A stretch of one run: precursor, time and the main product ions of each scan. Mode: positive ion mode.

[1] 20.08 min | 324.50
197.928,100
285.242,56
281.248,49
304.299,45
321.899,36
293.870,26
147.081,26
321.244,26
317.119,25
96.952,22
124.983,22
301.143,20
153.012,18
307.254,17
211.206,17
112.896,15
303.252,15
291.233,14
95.086,14
169.086,14
311.222,14
313.259,13
320.290,13
305.297,13
299.261,13
308.262,13
287.231,12
314.198,12

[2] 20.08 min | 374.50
199.925,100
149.024,73
331.266,52
368.314,47
351.930,42
361.303,39
201.922,37
355.265,33
96.951,30
323.902,29
333.272,28
349.277,28
343.263,22
353.929,22
295.873,22
319.266,22
124.982,21
369.313,19
197.930,19
363.334,19
313.251,19
163.074,19
365.227,18
153.014,18
345.283,16
350.298,15
303.270,14
371.295,14

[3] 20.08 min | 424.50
413.344,100
419.318,90
391.299,88
403.328,83
406.272,76
373.280,75
389.342,75
405.337,74
371.296,74
409.306,68
223.166,57
355.263,55
421.326,51
387.316,51
411.325,49
414.324,48
375.309,48
401.346,46
385.308,43
377.345,39
415.255,39
331.262,39
407.335,39
397.298,38
363.325,38
412.327,38
413.265,37
415.342,36

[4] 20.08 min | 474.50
447.350,100
466.329,97
465.359,89
463.343,86
445.333,78
429.335,78
449.362,75
467.339,69
391.345,58
431.345,55
448.346,46
427.324,43
450.360,41
411.323,41
413.342,40
389.340,32
281.248,30
446.332,30
459.304,28
461.323,26
419.340,26
341.019,26
403.347,25
409.308,24
405.335,23
445.118,23
432.354,23
133.092,22

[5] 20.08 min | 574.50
559.467,100
279.231,54
551.379,54
560.471,53
561.482,53
561.410,50
552.394,48
567.344,42
553.361,40
550.379,34
565.386,26
562.484,25
562.414,24
571.326,24
555.361,23
557.456,21
557.382,20
556.437,20
545.489,20
569.316,18
554.419,17
563.407,16
559.385,15
535.399,15
415.251,14
562.335,14
563.333,14
550.625,12

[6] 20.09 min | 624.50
619.487,100
615.436,55
610.183,50
617.454,47
621.404,40
620.489,38
601.471,35
355.072,30
600.473,29
618.456,28
611.195,25
612.179,24
611.338,23
613.408,23
616.440,21
621.479,18
613.190,18
459.279,17
605.359,17
609.449,16
622.405,15
605.428,15
281.253,14
603.399,14
357.068,13
317.271,13
356.069,13
603.505,12

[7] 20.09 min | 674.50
665.427,100
653.437,59
184.074,57
656.493,45
657.436,43
655.389,42
666.446,39
663.442,31
661.427,27
667.449,24
654.443,24
671.460,19
662.415,16
659.397,16
658.477,14
668.435,13
664.432,12
639.458,12
657.349,10
503.307,10
133.088,10
429.087,9
650.469,9
670.398,8
656.394,8

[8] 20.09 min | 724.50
184.072,100
709.439,62
722.519,44
711.472,35
703.560,32
716.513,17
706.541,17
719.548,16
724.497,15
710.432,15
702.521,15
712.480,14
704.568,13
705.576,11
715.450,11
701.402,11
705.486,11
717.406,10
713.506,9
707.419,9
717.565,9
307.260,9
722.442,8
718.586,8
711.359,8
185.075,7
708.503,7
713.446,7

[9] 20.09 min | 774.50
758.567,100
759.570,52
760.578,43
184.073,41
761.582,18
756.550,7
762.585,5
185.076,5
737.444,4
757.558,4
758.216,3
767.507,3
753.482,3
770.555,3
770.498,2
769.566,2
768.564,2
771.570,2
738.457,2
766.552,2
755.540,1
754.485,1
772.546,1
763.575,1
739.460,1
768.504,1
721.485,1
765.534,1

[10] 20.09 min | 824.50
820.530,100
808.583,80
806.569,77
810.597,57
821.527,53
184.073,53
811.617,44
809.587,38
807.574,32
804.549,32
822.533,30
805.549,25
812.598,25
812.651,12
761.452,11
816.566,10
803.533,10
813.627,9
802.549,7
762.454,7
817.559,7
814.591,7
763.453,7
818.582,6
800.534,6
758.561,6
819.507,5
765.478,5

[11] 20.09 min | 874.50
864.623,100
850.583,81
855.539,81
870.543,70
851.577,66
869.550,65
857.536,59
871.535,49
865.630,46
796.551,43
865.535,43
872.539,42
856.565,41
861.549,40
856.467,40
864.541,39
868.496,37
798.537,35
851.457,35
796.516,33
853.511,32
866.532,29
867.538,29
854.490,29
603.531,28
859.583,28
852.608,28
868.616,27

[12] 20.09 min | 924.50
906.683,100
627.537,99
907.276,92
628.538,85
907.701,76
906.281,70
921.988,67
909.555,66
908.661,64
913.594,56
906.550,56
904.647,48
911.620,46
910.623,46
712.318,46
525.263,46
798.526,41
548.352,40
909.645,40
888.568,38
796.529,38
694.385,37
915.662,36
503.321,36
880.272,35
466.326,35
519.303,33
912.479,32

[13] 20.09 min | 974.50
548.335,100
531.237,96
958.145,90
969.591,87
957.023,87
957.593,83
972.488,77
797.486,76
966.662,73
970.627,69
543.285,68
963.491,63
959.493,62
952.678,62
955.585,62
957.332,62
678.421,58
676.363,58
822.543,58
965.623,56
545.316,50
530.362,49
477.300,49
958.511,48
515.267,48
954.501,48
544.296,47
501.285,45

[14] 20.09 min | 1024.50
1022.614,100
1020.692,89
1004.844,88
1016.653,82
1006.649,82
1010.740,69
1002.088,68
547.204,66
546.328,66
1001.625,62
1012.453,61
796.520,61
1007.690,54
563.207,54
1019.604,52
1014.366,52
1000.643,51
562.324,49
1011.731,48
1010.482,48
1005.650,48
1011.576,44
991.356,41
547.363,40
1008.720,38
548.350,35
477.300,35
527.279,34

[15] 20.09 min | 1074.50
1058.741,100
1064.750,75
820.496,72
1070.636,72
1046.656,71
1066.649,67
1054.730,62
796.537,60
1065.718,54
547.215,52
1070.488,46
1060.674,46
1067.690,41
563.261,41
1064.485,41
1054.437,41
1042.904,41
1068.962,39
991.468,37
1062.647,36
1069.794,36
546.346,35
549.211,33
1053.806,33
529.355,33
798.551,31
1055.584,31
1063.449,31

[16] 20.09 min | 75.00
59.050,100
53.002,15
69.046,13
61.028,12
60.052,10
58.065,6
72.081,6
61.039,4
53.040,4
60.081,3
70.064,3
72.046,2
51.022,2
58.868,2
55.053,2
65.039,2
56.051,1
54.006,1
70.048,1
67.057,1
63.999,1

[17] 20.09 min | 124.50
118.087,100
59.050,70
58.066,68
65.040,36
121.030,36
119.092,25
73.066,23
114.094,22
108.084,21
59.072,19
91.054,19
72.081,16
106.067,16
77.040,15
121.090,13
122.098,13
107.072,12
78.037,10
120.079,9
103.057,9
92.052,9
109.013,9
55.054,9
60.047,9
93.057,8
61.028,8
89.061,7
109.074,7

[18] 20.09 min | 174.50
158.155,100
149.022,84
163.124,26
135.044,25
135.105,20
163.040,17
150.027,16
77.040,15
169.088,15
162.118,13
93.062,13
158.098,13
102.093,13
73.065,12
59.049,12
57.070,11
141.075,11
155.108,11
105.073,11
65.040,10
159.092,10
55.056,10
159.161,10
130.064,10
153.094,10
115.054,10
91.056,9
119.082,9

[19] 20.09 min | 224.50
149.023,100
205.158,59
159.067,25
219.175,24
220.181,24
217.106,18
221.180,16
177.055,15
133.099,15
91.055,15
129.068,15
214.094,14
179.107,14
207.172,14
209.144,13
185.102,13
201.126,13
117.068,13
121.102,13
149.097,12
93.070,12
177.128,12
173.080,12
158.027,12
95.085,12
157.077,11
135.114,11
206.164,11

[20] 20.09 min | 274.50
149.023,100
150.026,11
205.085,6
256.299,5
121.029,4
57.069,3
201.050,2
270.275,2
203.104,2
257.304,2
74.095,1
133.103,1
95.084,1
60.079,1
263.235,1
151.029,1
249.195,1

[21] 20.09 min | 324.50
197.930,100
281.248,85
304.300,82
317.117,59
301.142,55
321.243,54
291.238,47
147.082,41
285.245,39
293.875,34
321.912,33
308.263,31
319.291,29
307.227,29
314.344,28
303.240,27
279.234,26
119.087,25
299.259,25
310.243,24
282.250,24
300.348,22
301.289,22
261.219,21
277.223,18
81.070,17
312.327,17
309.241,17

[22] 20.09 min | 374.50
199.927,100
149.025,55
351.932,46
201.923,39
331.261,34
368.320,33
124.983,26
96.950,26
343.269,25
361.282,24
323.903,23
349.278,23
371.295,20
295.871,19
332.276,18
345.276,17
362.272,16
197.929,15
329.254,15
319.265,15
350.288,15
355.278,15
369.321,15
227.135,14
365.281,14
200.936,13
307.245,13
163.077,13

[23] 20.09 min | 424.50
413.340,100
389.332,100
371.289,77
411.317,73
419.313,73
403.331,71
409.296,71
406.270,67
373.284,66
375.299,63
391.318,61
223.169,61
331.262,59
421.327,56
355.264,56
397.295,52
393.296,52
315.250,44
405.324,44
185.118,42
401.307,42
347.315,41
133.091,39
405.243,38
413.265,38
387.324,38
414.344,36
377.328,35

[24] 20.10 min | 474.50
447.348,100
466.334,95
465.358,88
463.343,88
429.337,78
445.332,75
449.366,66
467.343,57
391.343,52
431.352,44
448.353,42
413.342,41
411.326,40
427.319,37
450.365,34
341.019,32
403.347,32
461.321,28
464.348,27
281.248,25
401.342,25
435.346,25
414.337,24
468.364,23
445.124,23
446.336,23
409.311,23
430.340,23

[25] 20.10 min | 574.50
559.474,100
561.410,88
279.233,67
551.382,63
567.342,51
560.472,47
561.484,46
553.363,45
550.375,41
552.396,41
563.397,33
562.416,33
571.339,32
556.439,27
569.321,24
562.339,24
557.458,22
550.639,22
569.437,21
555.361,21
415.255,18
521.422,18
545.483,17
533.388,17
281.249,17
562.490,17
572.361,17
371.228,16

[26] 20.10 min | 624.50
619.486,100
615.436,70
620.479,60
617.456,58
610.180,58
621.400,57
355.072,40
601.480,38
600.469,36
616.449,36
611.180,36
612.180,32
622.410,32
618.456,26
605.428,24
609.454,21
603.416,21
608.446,18
607.448,17
615.360,15
281.246,15
611.357,14
613.180,14
459.280,14
356.073,13
605.358,13
614.453,13
621.487,12

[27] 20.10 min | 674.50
665.426,100
184.072,75
653.445,69
656.502,43
666.437,42
657.436,42
661.417,41
655.409,41
667.417,39
663.418,33
654.448,27
670.470,24
660.416,22
503.300,22
429.088,21
651.440,20
341.015,19
656.395,17
662.429,16
659.429,15
658.512,15
672.466,13
668.462,13
307.261,13
671.401,12
669.410,12
653.314,11
133.085,11

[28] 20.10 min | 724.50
184.073,100
722.521,56
703.568,46
709.450,42
702.543,23
705.580,22
713.505,20
711.501,19
721.465,19
704.571,17
718.572,17
703.396,16
712.507,14
711.399,14
719.506,14
716.520,13
716.414,12
706.544,11
710.433,10
701.408,10
701.513,10
717.484,9
665.393,9
708.474,9
708.419,9
722.404,9
707.462,9
699.490,8

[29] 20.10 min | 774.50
758.570,100
759.575,56
760.582,44
184.074,41
761.589,18
756.555,6
185.078,6
762.585,5
737.450,5
757.559,3
772.557,3
768.559,3
738.445,3
767.566,2
753.481,2
766.545,2
770.587,2
758.214,2
739.458,2
770.516,2
765.510,1
769.585,1
757.609,1
721.486,1
752.519,1
186.080,1

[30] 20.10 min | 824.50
820.532,100
806.572,81
808.589,78
821.530,68
810.603,63
184.075,60
811.634,53
807.577,42
822.533,39
809.586,37
812.617,36
804.550,34
805.564,26
761.453,15
813.613,10
803.517,10
800.538,8
816.585,8
818.599,8
762.465,6
818.508,6
745.494,6
819.595,6
802.566,6
773.516,6
801.564,6
814.605,5
819.494,5

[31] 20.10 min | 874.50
864.616,100
857.569,60
855.548,57
856.530,53
850.576,53
865.637,52
796.529,48
866.494,47
869.537,38
737.470,37
860.583,37
868.578,36
870.128,36
798.527,34
871.481,32
797.527,31
870.589,31
863.561,31
820.521,30
851.562,30
821.554,29
870.445,29
854.555,28
650.491,28
628.557,27
867.570,27
861.543,27
859.637,27

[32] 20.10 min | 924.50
906.669,100
627.540,58
628.538,56
907.675,47
910.552,41
909.542,36
908.626,33
466.340,33
912.511,33
914.642,32
796.513,28
908.990,27
913.460,26
906.571,25
911.592,24
922.999,22
915.548,22
912.641,22
547.196,22
914.523,21
917.535,21
906.242,21
907.300,20
907.530,20
537.357,20
902.502,20
922.504,19
909.671,19

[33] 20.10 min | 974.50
965.380,100
970.542,88
955.591,87
971.175,80
968.658,75
957.585,64
954.598,62
952.621,60
955.738,54
964.542,53
796.524,52
958.124,52
966.498,50
525.274,48
959.643,47
503.324,47
526.261,46
964.695,45
967.697,45
487.332,43
505.321,42
797.534,41
956.078,40
952.117,39
692.404,38
531.241,37
964.420,35
961.603,35

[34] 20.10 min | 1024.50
547.218,100
1009.600,84
1018.652,70
1002.658,70
1001.627,65
1019.747,62
1016.612,60
1002.392,59
1011.431,55
1003.470,54
1013.598,54
1002.938,54
546.341,52
1014.607,52
1012.579,49
1018.291,49
1021.557,43
1017.646,43
548.339,42
1014.725,41
1007.496,41
1011.570,38
1003.704,38
466.334,37
557.288,36
504.304,35
503.321,35
824.584,34

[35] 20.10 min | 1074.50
796.534,100
1061.226,96
1059.639,96
1051.688,96
589.354,83
532.384,82
1056.616,78
620.500,77
1067.674,75
1064.536,74
1055.604,67
1053.563,67
1062.896,67
1053.905,66
657.469,64
548.356,64
1071.730,60
1064.732,59
1062.654,59
1053.730,59
1054.726,59
515.290,55
1070.728,52
1051.636,52
1059.777,52
1058.573,52
1056.277,52
1054.561,52

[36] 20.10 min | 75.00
59.050,100
69.044,11
53.003,11
61.032,10
70.066,8
53.040,8
55.053,6
65.038,5
72.045,4
60.080,4
60.048,3
51.026,3
72.082,2
67.057,1
58.066,1

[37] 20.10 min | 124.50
118.086,100
58.065,58
59.049,50
65.037,47
121.030,27
59.071,20
73.065,15
77.037,15
72.079,14
117.068,14
122.098,13
91.051,12
80.047,12
119.087,11
115.053,11
108.078,10
69.070,10
78.034,10
67.049,10
107.050,8
79.054,7
107.074,7
61.029,7
55.053,7
100.074,7
60.045,7
81.045,6
56.048,6

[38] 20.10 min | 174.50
158.153,100
149.021,64
135.043,19
135.106,19
162.113,17
93.059,14
169.076,14
150.027,13
158.090,12
77.037,12
133.066,11
105.070,11
102.092,11
163.037,11
115.051,11
163.120,10
107.078,10
171.100,10
159.156,10
117.063,10
65.037,9
57.069,9
122.033,8
152.140,8
69.069,8
161.094,8
131.083,8
91.053,8

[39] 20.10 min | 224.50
149.022,100
205.156,75
220.179,24
217.107,22
201.126,18
214.091,16
177.123,16
206.163,16
159.063,16
177.055,14
219.172,14
135.114,12
161.092,12
95.083,12
207.163,11
141.001,11
112.894,10
150.023,10
69.068,10
121.028,10
119.084,10
133.100,10
155.066,10
161.131,9
73.063,9
222.108,9
111.114,9
93.068,9

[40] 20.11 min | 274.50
149.024,100
150.028,19
205.087,5
57.070,4
121.030,4
201.047,3
256.299,3
74.097,3
270.278,2
95.085,2
60.081,2
81.070,2
71.086,1
67.055,1
161.095,1
204.133,1
151.028,1
133.102,1
257.309,1
255.178,1
261.229,1

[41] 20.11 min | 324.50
197.928,100
281.249,82
147.083,58
317.119,36
319.301,36
321.242,33
133.099,30
293.875,28
304.299,27
291.232,25
299.251,25
301.142,25
96.951,23
285.243,22
91.053,21
321.906,21
300.356,20
112.897,19
263.238,19
308.262,18
95.086,17
121.100,17
314.342,16
124.983,16
98.985,16
277.227,16
279.241,16
215.029,15

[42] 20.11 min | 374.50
199.926,100
149.024,99
343.265,77
351.932,68
319.267,57
331.262,56
368.315,56
353.931,50
201.922,44
355.265,43
349.278,37
297.273,37
124.983,37
197.929,36
323.901,35
333.289,34
371.310,34
350.294,33
96.951,33
337.272,32
361.273,32
355.082,31
259.206,30
129.057,30
345.275,30
295.873,29
365.275,28
163.074,26

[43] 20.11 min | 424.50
413.338,100
391.317,68
403.344,60
414.340,53
223.169,52
387.316,47
405.334,44
373.278,43
371.296,40
419.320,39
393.312,36
409.311,35
389.339,35
355.266,34
421.326,31
397.297,30
413.261,30
331.266,29
347.307,29
133.099,28
411.326,28
315.246,28
389.298,27
406.272,27
363.328,27
279.228,26
390.345,25
345.283,25

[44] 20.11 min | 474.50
447.345,100
429.334,87
466.333,86
465.357,72
463.339,65
445.328,61
449.358,52
411.324,46
427.321,43
431.352,42
391.340,40
413.335,40
448.343,36
450.362,32
461.321,31
467.334,31
341.014,28
279.229,28
281.245,25
430.340,25
459.363,25
405.333,25
464.347,23
389.340,22
441.338,22
401.334,20
403.345,20
433.341,19

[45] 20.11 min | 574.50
559.471,100
561.410,65
551.378,60
560.476,53
567.344,47
561.482,47
279.232,41
552.395,40
553.378,36
557.443,36
556.438,32
562.413,32
563.327,31
550.381,30
571.341,27
570.399,25
563.404,20
562.488,19
559.301,18
562.333,17
521.418,17
557.373,17
565.345,17
415.251,17
133.085,16
569.320,16
572.365,16
555.365,15

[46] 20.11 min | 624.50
619.484,100
610.181,55
617.452,55
615.435,54
620.489,46
621.398,45
616.435,39
600.461,37
601.470,36
609.446,35
622.395,34
355.069,34
607.388,33
611.177,31
618.452,23
603.400,22
612.179,18
604.397,16
608.427,16
339.251,15
615.353,14
613.412,14
610.453,14
605.415,14
611.361,14
621.475,14
459.281,14
605.357,13

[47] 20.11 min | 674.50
665.422,100
184.073,76
653.434,62
666.434,47
663.422,43
661.415,34
667.422,28
654.442,26
655.386,23
429.088,23
657.432,20
670.467,19
657.356,18
660.423,18
656.497,17
658.498,16
672.478,15
650.402,15
621.402,14
664.456,13
341.016,13
653.361,12
133.084,12
651.469,12
669.300,12
659.404,11
662.441,11
658.399,11

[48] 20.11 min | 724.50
184.075,100
722.529,59
709.446,47
703.574,44
711.454,36
718.558,17
717.562,16
705.589,15
706.546,15
708.463,15
715.480,14
710.461,14
713.435,13
702.554,12
712.496,12
700.531,12
704.578,12
547.337,11
714.402,9
704.432,9
717.452,8
701.532,8
701.418,8
718.473,7
713.306,7
716.477,7
307.270,7
701.227,7

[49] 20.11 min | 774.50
758.567,100
759.570,59
760.578,45
184.072,44
761.582,18
185.076,7
756.544,7
737.446,6
762.584,6
757.567,5
772.548,3
767.499,2
753.486,2
768.567,2
758.222,2
770.599,2
768.490,2
739.452,2
769.563,2
766.548,2
763.588,2
738.454,2
770.521,2
752.493,2
597.484,1
760.217,1
740.458,1
721.472,1

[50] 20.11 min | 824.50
820.526,100
808.585,71
806.567,67
810.597,65
184.074,49
811.599,46
821.533,45
807.569,44
809.583,40
804.545,40
822.533,33
812.618,27
805.553,24
813.619,18
761.457,11
818.522,11
800.533,9
816.575,8
803.540,7
763.450,7
801.503,6
804.022,6
802.518,6
762.454,5
814.599,5
812.522,5
815.007,5
817.490,5

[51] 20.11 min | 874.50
864.628,100
869.540,83
858.541,83
796.531,73
854.564,69
856.533,69
861.533,65
870.463,62
870.558,57
870.040,53
859.550,48
866.517,46
855.576,46
865.633,44
851.555,39
859.675,36
575.511,34
867.606,33
868.516,33
857.485,33
603.539,32
868.602,30
863.523,30
850.594,29
485.300,29
798.543,28
852.618,27
801.569,26

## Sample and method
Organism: Homo sapiens
Acquired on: TripleTOF 5600+
Study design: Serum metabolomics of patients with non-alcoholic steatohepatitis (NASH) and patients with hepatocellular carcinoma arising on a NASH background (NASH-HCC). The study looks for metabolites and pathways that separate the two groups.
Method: SWATH positive mode
Material: serum
Clinical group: NASH without carcinoma
Title: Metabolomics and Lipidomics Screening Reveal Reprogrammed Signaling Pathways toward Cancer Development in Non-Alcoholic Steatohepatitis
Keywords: NASH, HCC, Cancer, Metabolomics
Repository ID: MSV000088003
